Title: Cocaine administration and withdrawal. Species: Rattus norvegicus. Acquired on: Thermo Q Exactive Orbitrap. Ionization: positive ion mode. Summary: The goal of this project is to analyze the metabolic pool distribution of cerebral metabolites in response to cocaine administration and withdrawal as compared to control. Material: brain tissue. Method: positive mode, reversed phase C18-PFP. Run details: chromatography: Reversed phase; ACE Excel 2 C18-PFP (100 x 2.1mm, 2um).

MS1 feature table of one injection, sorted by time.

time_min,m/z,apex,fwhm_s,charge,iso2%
1.01,212.1,9.6e4,3,1,-
1.01,425.0,5.3e4,2,1,-
1.01,157.2,4.1e4,3,-,-
1.01,273.8,3.5e4,2,-,-
1.01,91.2,1.5e5,10,-,-
1.01,946.1,1.1e5,2,1,13
1.01,265.1,5.2e4,2,1,-
1.02,219.1,8.4e4,2,-,-
1.02,926.7,5.5e4,5,-,-
1.03,882.0,4.7e4,5,1,-
1.03,837.3,4.2e4,6,-,-
1.03,129.2,3.2e4,9,-,-
1.04,148.1,6.6e4,3,-,-
1.05,245.0,1.3e5,2,-,-
1.06,810.8,7.7e4,4,1,11
1.06,641.6,4.2e4,2,-,-
1.06,990.6,3.7e4,3,1,-
1.06,855.8,3.5e4,2,-,-
1.06,227.5,5.3e4,2,-,-
1.06,247.1,4.3e4,2,-,-
1.06,454.2,3.6e4,2,1,-
1.07,182.0,3.3e4,6,-,-
1.08,167.1,3.7e4,7,-,-
1.08,168.1,8.5e4,2,-,-
1.08,204.2,6.5e4,2,-,-
1.08,261.9,3.9e4,3,-,-
1.09,203.2,9.2e4,2,-,-
1.09,192.2,4.2e4,2,-,-
1.09,108.2,3.5e4,4,-,-
1.10,845.3,6.6e4,6,-,-
1.10,109.1,4.3e4,3,-,-
1.10,922.1,3.0e4,2,-,-
1.11,371.0,5.1e4,2,-,-
1.11,997.5,5.0e4,2,-,-
1.11,417.1,4.5e4,1,1,-
1.11,927.9,3.9e4,2,1,21
1.11,176.1,1.3e5,2,-,-
1.11,840.0,1.2e5,1,1,-
1.11,352.7,1.1e5,3,1,5
1.11,261.0,5.5e4,2,-,-
